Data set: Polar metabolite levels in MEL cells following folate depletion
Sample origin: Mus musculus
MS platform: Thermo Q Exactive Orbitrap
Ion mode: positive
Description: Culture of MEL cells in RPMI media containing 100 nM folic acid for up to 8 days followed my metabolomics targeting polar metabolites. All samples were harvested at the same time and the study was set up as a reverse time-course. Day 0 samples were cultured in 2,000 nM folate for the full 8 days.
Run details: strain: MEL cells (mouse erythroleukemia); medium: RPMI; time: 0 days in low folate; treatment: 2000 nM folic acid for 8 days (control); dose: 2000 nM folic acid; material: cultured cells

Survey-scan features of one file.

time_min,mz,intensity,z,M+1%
7.34,308.185,6.4e4,-,-
7.34,331.160,6.2e4,-,-
7.37,116.112,7.4e5,-,-
7.37,242.124,7.2e5,-,-
7.37,506.347,3.3e5,-,-
7.37,170.096,2.3e5,-,-
7.37,501.389,2.2e5,-,-
7.37,356.216,1.1e5,-,-
7.37,355.204,1.1e5,-,-
7.37,282.221,1.1e5,-,-
7.37,437.344,1.0e5,-,-
7.37,358.221,9.8e4,-,-
7.37,374.043,9.7e4,-,-
7.37,426.248,9.4e4,-,-
7.37,253.996,8.7e4,-,-
7.41,337.160,7.9e5,-,-
7.41,241.117,7.6e5,-,-
7.41,116.029,7.3e5,-,-
7.41,160.034,4.2e5,-,-
7.41,245.113,3.2e5,-,-
7.41,290.134,2.4e5,-,-
7.41,329.097,2.1e5,1,5
7.41,384.143,1.7e5,1,8
7.41,262.090,1.6e5,-,-
7.41,310.107,1.6e5,-,-
7.41,353.120,1.5e5,-,-
7.41,220.093,1.4e5,-,-
7.41,286.176,1.3e5,-,-
7.41,269.081,1.1e5,-,-
7.41,444.160,1.1e5,-,-
7.41,315.227,9.6e4,-,-
7.43,498.280,1.2e5,-,-
7.45,221.017,7.4e5,-,-
7.45,138.053,7.2e5,-,-
7.45,228.086,7.2e5,-,-
7.45,210.196,4.5e5,-,-
7.45,121.087,3.6e5,-,-
7.45,354.202,3.6e5,-,-
7.45,195.044,2.6e5,-,-
7.45,417.039,2.4e5,-,-
7.45,433.330,2.4e5,-,-
7.45,205.003,2.2e5,-,-
7.45,298.096,1.7e5,-,-
7.45,420.318,1.7e5,-,-
7.45,368.166,1.3e5,-,-
7.45,326.017,1.2e5,-,-
7.45,281.135,1.1e5,-,-
7.45,280.163,8.5e4,-,-
7.49,786.163,8.5e5,1,29
7.49,116.113,7.5e5,-,-
7.49,116.061,6.7e5,-,-
7.49,236.070,3.5e5,-,-
7.49,358.979,2.9e5,-,-
7.49,237.147,2.4e5,-,-
7.49,297.057,2.2e5,-,-
7.49,347.155,1.8e5,-,-
7.49,186.149,1.6e5,-,-
7.49,526.430,1.5e5,-,-
7.49,382.079,1.5e5,-,-
7.49,378.132,1.4e5,-,-
7.49,502.392,1.3e5,-,-
7.49,311.268,1.2e5,-,-
7.49,448.362,1.1e5,-,-
7.49,260.196,1.1e5,-,-
7.49,263.146,1.1e5,-,-
7.51,514.313,1.1e5,-,-
7.53,116.078,7.0e5,-,-
7.53,116.082,6.3e5,-,-
7.53,189.123,5.8e5,-,-
7.53,116.029,4.6e5,-,-
7.53,343.258,3.7e5,1,20
7.53,453.404,2.3e5,-,-
7.53,124.087,2.1e5,-,-
7.53,329.243,1.6e5,-,-
7.53,442.098,1.2e5,-,-
7.53,257.124,1.1e5,-,-
7.53,336.325,1.1e5,-,-
7.53,358.201,1.1e5,-,-
7.53,457.111,1.0e5,-,-
7.53,332.330,9.2e4,-,-
7.53,307.952,8.1e4,-,-
7.56,217.118,6.0e5,-,-
7.56,117.077,3.8e5,-,-
7.56,232.092,2.8e5,-,-
7.56,385.218,1.6e5,-,-
7.56,313.175,1.1e5,-,-
7.56,285.180,1.1e5,-,-
7.56,434.334,9.0e4,-,-
7.56,311.185,8.8e4,-,-
7.56,350.326,8.3e4,-,-
7.56,277.150,7.7e4,-,-
7.56,295.226,7.6e4,-,-
7.56,400.305,7.0e4,-,-
7.56,294.206,7.0e4,-,-
7.56,360.362,6.8e4,-,-
7.56,314.146,6.4e4,-,-
7.56,300.645,6.2e4,-,-
7.56,333.333,6.2e4,-,-
7.60,130.159,6.7e5,-,-
7.60,154.044,3.9e5,-,-
